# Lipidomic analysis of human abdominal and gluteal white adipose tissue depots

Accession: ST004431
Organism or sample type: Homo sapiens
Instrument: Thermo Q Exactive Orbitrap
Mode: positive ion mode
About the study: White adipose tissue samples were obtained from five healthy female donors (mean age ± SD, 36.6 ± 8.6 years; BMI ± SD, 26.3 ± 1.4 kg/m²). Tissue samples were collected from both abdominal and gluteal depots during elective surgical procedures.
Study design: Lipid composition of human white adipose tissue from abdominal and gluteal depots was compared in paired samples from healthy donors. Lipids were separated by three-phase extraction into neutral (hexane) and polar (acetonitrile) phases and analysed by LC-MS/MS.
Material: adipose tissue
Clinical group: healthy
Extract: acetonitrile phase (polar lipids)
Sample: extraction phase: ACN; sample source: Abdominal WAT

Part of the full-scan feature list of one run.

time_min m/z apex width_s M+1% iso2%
32.50 493.123 6.9e4 125 - -
32.50 385.179 6.3e4 45 - -
32.50 779.812 6.1e4 21 - -
32.55 558.858 3.8e5 236 - -
32.55 311.930 2.1e5 313 - -
32.55 342.374 1.5e5 435 - -
32.59 259.133 6.0e5 183 - -
32.59 651.868 5.3e5 24 - -
32.59 365.106 5.2e5 13 - -
32.59 379.917 4.8e5 258 - -
32.59 896.798 4.8e5 80 - -
32.59 719.855 4.6e5 19 - -
32.59 299.111 4.6e5 337 - -
32.59 765.837 4.0e5 11 - -
32.59 327.382 3.8e5 753 - -
32.59 332.332 3.7e5 279 - -
32.59 964.786 3.7e5 32 - -
32.59 833.825 3.5e5 11 - -
32.59 1032.773 3.5e5 13 - -
32.59 787.842 3.4e5 19 - -
32.59 855.830 3.4e5 16 - -
32.59 343.296 3.2e5 342 25 -
32.59 542.929 3.2e5 13 - -
32.59 799.832 3.1e5 13 - -
32.59 731.844 2.9e5 11 - -
32.59 417.346 2.7e5 218 - -
32.59 923.817 2.6e5 16 - -
32.59 697.850 2.6e5 11 - -
32.59 340.358 2.5e5 374 - -
32.59 901.812 2.4e5 11 - -
32.59 304.155 2.3e5 37 - -
32.59 830.809 2.2e5 85 - -
32.59 1100.760 2.1e5 11 - -
32.59 991.805 2.0e5 16 - -
32.59 1168.748 1.7e5 11 - -
32.59 898.796 1.6e5 24 - -
32.59 294.241 1.6e5 40 - -
32.59 1059.792 1.6e5 13 - -
32.59 479.263 1.6e5 114 - -
32.59 258.137 1.5e5 178 - -
32.59 651.336 1.5e5 218 - -
32.59 966.784 1.4e5 13 - -
32.59 281.174 1.3e5 1042 - -
32.59 1127.778 1.3e5 11 - -
32.59 624.932 1.2e5 202 - -
32.59 1034.770 9.9e4 16 - -
32.59 371.327 8.2e4 991 - -
32.59 289.178 7.8e4 606 - -
32.64 460.925 5.4e5 13 - -
32.64 771.354 4.7e5 11 - -
32.64 528.913 4.4e5 13 - -
32.64 365.278 3.8e5 13 - -
32.64 596.900 3.8e5 11 - -
32.64 351.100 3.6e5 138 21 -
32.64 474.941 3.6e5 16 - -
32.64 664.888 3.2e5 11 - -
32.64 392.937 3.0e5 13 - -
32.64 737.360 2.8e5 8 - -
32.64 732.875 2.8e5 11 - -
32.64 800.863 2.6e5 13 - -
32.64 610.916 2.5e5 13 - -
32.64 778.839 2.5e5 11 91 -
32.64 406.953 2.5e5 16 - -
32.64 678.903 2.3e5 13 - -
32.64 846.827 2.3e5 11 - -
32.64 259.152 2.2e5 27 - -
32.64 284.332 2.1e5 16 - -
32.64 812.833 2.1e5 11 131 -
32.64 744.846 2.0e5 11 102 -
32.64 257.137 1.9e5 24 - -
32.64 868.853 1.9e5 11 - -
32.64 600.885 1.9e5 8 - -
32.64 814.878 1.8e5 11 - -
32.64 746.890 1.7e5 13 - -
32.64 936.841 1.4e5 8 - -
32.64 317.116 1.4e5 80 - -
32.64 1004.828 1.4e5 8 - -
32.64 457.277 1.4e5 19 - -
32.64 261.111 1.3e5 215 - -
32.64 785.857 1.3e5 8 - -
32.64 882.866 1.3e5 11 - -
32.64 261.131 1.2e5 16 - -
32.64 271.189 1.2e5 27 - -
32.64 623.305 1.1e5 202 - -
32.64 315.178 1.1e5 24 - -
32.64 301.163 9.3e4 19 - -
32.64 423.276 8.6e4 13 - -
32.64 291.195 7.6e4 753 - -
32.64 317.194 7.4e4 19 - -
32.64 626.537 7.4e4 80 - -
32.64 362.226 7.4e4 27 - -
32.64 808.325 7.2e4 13 - -
32.64 271.153 6.3e4 21 - -
32.68 640.834 6.1e5 16 - -
32.68 650.851 5.3e5 11 - -
32.68 718.839 4.2e5 13 - -
32.68 786.827 3.8e5 11 - -
32.68 912.783 3.6e5 11 - -
32.68 854.813 3.3e5 11 - -
32.68 399.179 2.5e5 16 - -
32.68 255.978 2.5e5 11 - -
32.68 922.801 2.5e5 11 - -
32.68 807.823 2.3e5 8 - -
32.68 880.821 2.2e5 11 - -
32.68 310.913 2.1e5 11 - -
32.68 257.148 1.8e5 11 - -
32.68 909.803 1.7e5 11 - -
32.68 841.817 1.6e5 11 - -
32.68 948.809 1.6e5 11 - -
32.68 773.830 1.5e5 11 - -
32.68 705.843 1.3e5 11 - -
32.68 875.811 1.3e5 13 - -
32.68 331.210 1.2e5 19 - -
32.68 467.205 9.5e4 11 - -
32.73 708.821 5.0e5 13 - -
32.73 272.945 4.1e5 27 13 16
32.73 776.809 4.1e5 13 - -
32.73 844.796 3.2e5 13 - -
32.73 980.771 2.1e5 13 - -
32.73 340.932 2.0e5 29 - -
32.73 1048.758 1.9e5 11 - -
32.73 257.163 1.2e5 24 - -
32.73 452.846 9.4e4 19 - -
32.73 588.821 7.6e4 16 - -
32.77 544.896 1.9e5 21 23 -
32.77 612.882 1.7e5 21 27 -
32.77 680.870 1.5e5 19 34 -
32.77 748.857 1.4e5 19 - -
32.77 760.587 1.0e5 13 - -
32.77 816.845 9.9e4 16 - -
32.77 314.098 9.2e4 11 - -
32.77 292.172 8.9e4 21 - -
32.77 884.834 8.5e4 11 - -
32.77 758.571 7.2e4 13 - -
32.77 656.808 6.1e4 13 - -
32.77 792.783 5.8e4 11 - -
32.77 918.741 4.1e4 13 - -
32.81 408.920 2.7e5 27 - -
32.81 476.908 2.1e5 24 19 -
32.81 252.160 8.5e4 37 - -
32.81 850.753 6.6e4 11 - -
32.81 258.111 5.6e4 16 - -
32.81 890.787 5.5e4 11 - -
32.81 252.124 5.2e4 35 - -
32.81 310.183 4.1e4 16 - -
32.81 670.845 3.7e4 11 - -
32.81 521.850 3.2e4 13 - -
32.86 442.828 2.0e5 19 - -
32.86 510.816 1.5e5 19 - -
32.86 578.804 1.3e5 16 - -
32.86 550.853 1.3e5 19 - -
32.86 254.140 1.2e5 46 - -
32.86 618.840 1.0e5 16 - -
32.86 646.790 9.9e4 16 - -
32.86 686.827 8.6e4 13 - -
32.86 714.779 8.1e4 16 - -
32.86 754.814 7.8e4 13 - -
32.86 782.767 6.8e4 13 - -
32.86 822.801 6.6e4 11 - -
32.86 764.835 5.2e4 13 - -
32.86 647.011 4.1e4 30 - -
32.86 673.628 3.8e4 38 - -
32.86 410.917 3.6e4 16 - -
32.86 398.894 3.2e4 13 - -
32.86 638.206 3.0e4 11 - -
32.86 620.595 3.0e4 19 - -
32.86 317.887 2.9e4 24 - -
32.86 295.153 2.1e4 21 - -
32.90 374.840 2.1e5 19 - -
32.90 414.878 1.5e5 21 16 -
32.90 482.865 1.3e5 19 - -
32.90 560.873 1.0e5 27 - -
32.90 628.861 8.8e4 21 - -
32.90 634.818 8.6e4 19 - -
32.90 488.822 6.4e4 19 - -
32.90 702.804 5.9e4 24 - -
32.90 516.773 5.5e4 16 - -
32.90 556.810 5.4e4 19 - -
32.90 624.796 4.9e4 13 - -
32.90 770.793 4.8e4 11 - -
32.90 584.761 4.5e4 11 - -
32.90 652.748 4.3e4 19 - -
32.90 638.406 4.2e4 32 - -
32.90 692.784 3.9e4 13 - -
32.90 655.817 3.8e4 38 - -
32.90 656.017 3.7e4 11 - -
32.90 708.647 3.7e4 27 - -
32.90 593.546 3.5e4 52 91 -
32.90 458.802 3.4e4 11 - -
32.90 699.842 3.3e4 38 - -
32.90 700.044 3.2e4 52 - -
32.90 629.600 3.2e4 13 - -
32.90 385.874 3.2e4 19 - -
32.90 691.238 3.1e4 43 - -
32.90 454.914 2.9e4 16 - -
32.90 341.934 2.9e4 13 - -
32.90 453.862 2.8e4 11 - -
32.90 665.023 2.8e4 13 - -
32.90 691.438 2.7e4 43 - -
32.90 848.532 2.7e4 13 - -
32.90 673.227 2.3e4 16 - -
32.95 306.853 3.2e5 21 - -
32.95 346.889 1.8e5 21 16 17
32.95 498.843 1.4e5 24 - -
32.95 492.886 1.4e5 24 - -
32.95 566.830 1.1e5 19 - -
32.95 426.803 9.0e4 19 - -
32.95 420.835 7.9e4 19 - -
32.95 448.785 6.3e4 19 - -
32.95 682.232 4.7e4 19 - -
32.95 322.827 4.4e4 19 - -
32.95 586.376 4.0e4 41 - -
32.95 664.824 3.9e4 24 - -
32.95 623.230 3.5e4 46 - -
32.95 578.871 3.5e4 43 - -
32.95 674.854 3.4e4 19 - -
32.95 776.751 3.2e4 13 - -
32.95 386.926 3.1e4 21 - -
32.95 308.848 3.0e4 13 - -
32.95 522.901 2.9e4 11 - -
32.95 744.069 2.9e4 54 - -
32.95 638.005 2.9e4 24 - -
32.95 579.037 2.8e4 41 - -
32.95 748.799 2.7e4 11 - -
32.95 848.280 2.3e4 21 - -
32.99 284.871 2.5e5 27 - -
32.99 278.902 1.6e5 30 - -
32.99 352.846 1.0e5 24 - -
32.99 504.799 8.8e4 24 - -
32.99 572.787 6.2e4 19 - -
32.99 538.879 6.0e4 27 - -
32.99 630.234 4.3e4 73 77 -
32.99 606.867 4.1e4 21 - -
32.99 680.811 4.0e4 19 - -
32.99 644.910 3.8e4 79 - -
32.99 682.433 3.7e4 35 - -
32.99 637.572 3.5e4 71 - -
32.99 593.379 3.3e4 43 143 -
32.99 600.883 3.3e4 49 93 -
32.99 280.899 3.0e4 24 - -
32.99 460.870 2.9e4 16 - -
32.99 691.037 2.9e4 46 - -
32.99 717.654 2.7e4 30 - -
32.99 608.054 2.6e4 27 102 -
32.99 494.778 2.6e4 11 - -
32.99 696.441 2.3e4 35 - -
32.99 502.790 2.2e4 21 - -
32.99 764.776 2.1e4 13 - -
32.99 508.860 1.9e4 11 - -
33.04 436.811 1.2e5 30 - -
33.04 404.821 1.0e5 27 - -
33.04 382.838 9.0e4 30 - -
33.04 544.836 7.0e4 24 - -
33.04 612.823 5.1e4 21 - -
33.04 623.063 4.5e4 21 - -
33.04 615.726 4.2e4 52 - -
33.04 510.756 4.1e4 24 - -
33.04 446.829 3.3e4 27 - -
33.04 578.743 3.3e4 16 - -
33.04 571.533 3.2e4 43 - -
33.04 618.780 3.2e4 19 - -
33.04 404.808 3.2e4 24 - -
33.04 528.857 3.1e4 19 - -
33.04 696.789 3.1e4 30 - -
33.04 586.208 3.0e4 43 - -
33.04 686.767 3.0e4 19 - -
33.04 514.817 2.9e4 16 - -
33.04 726.459 2.9e4 57 - -
33.04 659.752 2.9e4 79 - -
33.04 300.845 2.9e4 24 - -
33.04 318.939 2.7e4 21 - -
33.04 584.699 2.5e4 16 - -
33.04 392.884 2.3e4 11 - -
33.04 743.871 2.3e4 19 - -
33.04 391.831 2.0e4 11 - -
33.04 354.843 2.0e4 13 - -
33.08 470.892 7.6e4 46 - -
33.08 330.864 5.9e4 32 - -
33.08 482.805 5.3e4 27 - -
33.08 630.402 5.0e4 21 - -
33.08 270.972 4.6e4 41 - -
33.08 608.221 4.3e4 52 62 -
33.08 550.793 4.2e4 27 - -
33.08 488.773 3.1e4 16 - -
33.08 702.745 2.9e4 19 - -
33.08 420.902 2.7e4 41 - -
33.08 674.792 2.7e4 79 - -
33.08 562.717 2.7e4 19 - -
33.08 667.090 2.4e4 27 - -
33.08 322.935 2.2e4 27 - -
33.08 703.578 1.9e4 27 - -
33.08 372.884 1.8e4 16 - -
33.12 402.904 1.1e5 71 16 -
33.12 476.849 8.5e4 32 - -
33.12 408.861 7.5e4 35 - -
33.12 615.559 3.6e4 71 82 -
33.12 622.896 3.5e4 111 - -
33.12 634.758 2.9e4 55 - -
33.12 659.585 2.6e4 38 - -
33.12 303.903 2.2e4 27 - -
33.12 394.974 2.2e4 46 - -
33.17 420.785 6.7e4 41 - -
33.17 566.770 4.6e4 74 - -
33.17 414.818 4.1e4 33 - -
33.17 540.735 2.7e4 30 - -
33.17 341.862 2.7e4 87 - -
33.17 522.841 2.7e4 35 - -
33.17 518.752 2.6e4 27 - -
33.17 384.797 2.5e4 90 - -
33.17 572.727 2.2e4 24 - -
33.17 300.835 2.2e4 68 - -
33.17 496.771 2.0e4 33 - -
33.17 590.828 2.0e4 19 - -
33.17 742.781 2.0e4 24 - -
33.17 516.885 1.9e4 16 - -
33.22 334.916 1.3e5 76 16 -
33.22 326.986 5.4e4 71 - -
33.22 400.930 4.4e4 38 - -
33.22 601.051 4.2e4 35 - -
33.22 358.883 3.3e4 52 - -
33.22 612.760 2.7e4 76 - -
33.22 376.821 2.6e4 68 - -
33.22 279.033 2.6e4 68 - -
33.22 417.848 2.6e4 46 - -
33.22 360.894 2.5e4 49 - -
33.22 458.861 2.4e4 38 - -
33.22 680.749 2.0e4 35 - -
33.22 759.575 1.8e4 27 - -
33.26 398.803 5.0e4 57 - -
33.26 300.025 4.8e4 52 - -
33.26 532.862 4.6e4 74 - -
33.26 381.899 3.7e4 55 - -
33.26 580.801 2.0e4 25 - -
33.26 277.009 2.0e4 11 - -
33.26 508.799 2.0e4 98 - -
33.26 379.938 2.0e4 30 - -
33.26 340.873 2.0e4 22 - -
33.31 430.794 9.4e4 63 - -
33.31 313.911 4.0e4 49 - -
33.31 284.939 3.7e4 82 - -
33.31 600.850 3.0e4 68 - -
33.31 530.889 2.7e4 44 - -
33.31 628.740 2.6e4 87 - -
33.31 338.925 2.1e4 27 - -
33.31 351.987 2.1e4 36 - -
33.31 804.754 1.8e4 24 - -
33.31 288.218 1.7e4 16 - -
33.31 260.002 1.5e4 22 - -
33.35 645.077 4.2e4 73 - -
33.35 436.880 2.6e4 33 - -
33.35 484.896 2.5e4 82 - -
33.35 668.776 2.4e4 52 - -
33.35 758.759 2.1e4 38 - -
33.35 622.730 2.1e4 30 - -
33.35 414.897 2.1e4 47 - -
33.35 463.891 2.0e4 28 - -
33.35 319.056 1.8e4 22 - -
33.40 464.875 6.6e4 71 - -
33.40 266.928 3.7e4 74 - -
33.40 280.994 2.7e4 49 - -
33.40 594.834 2.4e4 47 - -
33.40 376.872 2.3e4 79 - -
33.40 371.866 2.1e4 33 - -
33.44 307.955 4.9e4 71 - -
33.44 292.943 3.7e4 63 - -
33.44 456.944 3.5e4 60 - -
33.44 373.969 2.8e4 38 - -
33.44 264.967 2.7e4 68 - -
33.44 527.835 2.4e4 60 - -
33.44 354.937 2.0e4 44 - -
33.44 662.821 1.7e4 28 - -
33.44 396.887 1.5e4 19 - -
33.49 459.848 2.2e4 41 - -
33.49 436.930 1.8e4 36 - -
33.49 504.819 1.6e4 28 - -
33.54 316.929 2.7e4 76 - -
33.54 315.909 2.5e4 100 - -
33.54 437.914 2.2e4 47 - -
33.54 600.789 2.2e4 25 - -
33.54 292.986 2.1e4 79 - -
33.54 814.714 2.0e4 19 - -
33.54 299.150 1.4e4 17 - -
33.58 403.833 4.8e4 68 - -
33.58 357.956 3.1e4 106 - -
33.58 684.754 2.5e4 63 - -
33.58 370.916 2.5e4 68 - -
33.58 696.728 2.3e4 55 - -
33.58 540.910 2.0e4 47 - -
33.58 743.869 2.0e4 25 - -
33.58 278.854 1.8e4 30 - -
33.58 298.202 1.8e4 68 - -
33.58 736.763 1.6e4 25 - -
33.63 637.405 2.6e4 22 - -
33.63 519.905 2.0e4 25 - -
33.63 280.213 1.7e4 19 - -
33.67 274.976 3.2e4 77 - -
33.67 546.866 2.8e4 60 - -
33.67 335.033 2.0e4 36 - -
33.67 307.248 1.7e4 25 - -
33.72 486.809 3.8e4 82 - -
